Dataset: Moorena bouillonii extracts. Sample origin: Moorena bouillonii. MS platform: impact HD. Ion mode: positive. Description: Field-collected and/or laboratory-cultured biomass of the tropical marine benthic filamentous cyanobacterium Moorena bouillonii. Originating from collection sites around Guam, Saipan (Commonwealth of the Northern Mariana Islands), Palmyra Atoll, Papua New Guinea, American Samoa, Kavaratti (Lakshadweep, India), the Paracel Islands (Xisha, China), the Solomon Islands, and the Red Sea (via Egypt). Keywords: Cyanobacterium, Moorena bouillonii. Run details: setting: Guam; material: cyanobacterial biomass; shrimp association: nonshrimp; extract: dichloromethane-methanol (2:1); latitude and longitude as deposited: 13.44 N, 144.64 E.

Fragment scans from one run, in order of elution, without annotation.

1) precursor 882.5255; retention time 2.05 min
882.5246:999 790.2258:342 850.2447:255 791.2255:88 826.2020:80 851.2472:71 792.2263:56 852.2512:55 864.2401:53 767.4578:41 866.2390:35 804.2221:30 200.0176:26 806.2133:25

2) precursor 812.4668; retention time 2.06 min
156.0792:999 290.1446:587 812.4658:546 243.1543:434 467.2339:271 213.1423:245 128.0806:228 727.4075:170 709.4039:154 782.4526:143 116.0435:131 376.1750:127 728.4163:124 418.1726:117

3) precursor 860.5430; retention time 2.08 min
156.0790:999 828.5187:691 829.5225:328 796.4891:314 213.1432:250 128.0811:235 577.0613:182 182.0059:181 140.0826:180 804.2186:168 200.0197:147 441.2713:137 830.5206:132 797.4940:129

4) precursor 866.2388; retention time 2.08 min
864.2401:999 577.0620:922 866.2420:759 200.0179:667 806.2099:592 579.0581:587 200.1117:580 182.0064:571 140.0829:530 804.2194:468 353.0161:416 171.9848:403 808.2051:340 768.2449:312

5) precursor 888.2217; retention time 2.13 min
886.2217:999 790.2246:897 888.2200:798 850.2478:647 792.2243:417 791.2270:386 852.2501:304 851.2515:248 826.1992:206 884.5311:178 853.2457:143 828.1974:143 885.5323:132 793.2303:112

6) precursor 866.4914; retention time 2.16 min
866.4926:999 200.0193:225 140.0821:187 353.0196:174 182.0053:154 768.2393:123 171.9845:121 577.0701:106 579.0574:90 200.1095:85 371.0213:79 864.2418:75 751.4273:66 771.2396:55

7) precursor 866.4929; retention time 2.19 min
866.4925:999 200.0187:114 140.0830:111 751.4327:79 864.4534:76 353.0205:74 577.0629:59 622.0250:57 156.0794:53 864.2561:47 182.0086:42 768.2510:42 335.2246:40 200.1138:39

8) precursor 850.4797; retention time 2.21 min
850.4802:999 818.4516:45 622.0250:37 555.3027:35 156.0795:33 735.3990:32 703.3896:32 848.4840:31 704.3983:28 739.4071:25

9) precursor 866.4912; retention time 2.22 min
866.4927:999 200.0184:71 864.5067:63 182.0068:53 804.2311:53 140.0832:52 751.4300:43

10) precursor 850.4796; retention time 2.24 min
850.4797:999 818.4570:57 819.4529:39 703.4001:38 156.0770:38 735.4200:27 555.3006:22 727.1658:22 848.5013:21 739.4155:20 696.3454:20 737.4386:19 554.2922:16

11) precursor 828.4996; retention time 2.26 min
156.0789:999 796.4703:760 213.1428:410 797.4746:400 128.0811:363 828.4969:363 554.3015:253 182.0965:163 798.4718:122 711.4185:93 584.3034:89 432.1905:87 681.4062:85 157.0834:78

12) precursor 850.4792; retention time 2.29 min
850.4800:999 818.4576:80 735.4187:60 819.4572:47 156.0778:29 703.3892:26 736.4151:25 848.4812:23 554.2964:20 128.0810:18 555.3080:14 822.4512:14 704.3803:13 820.4564:13
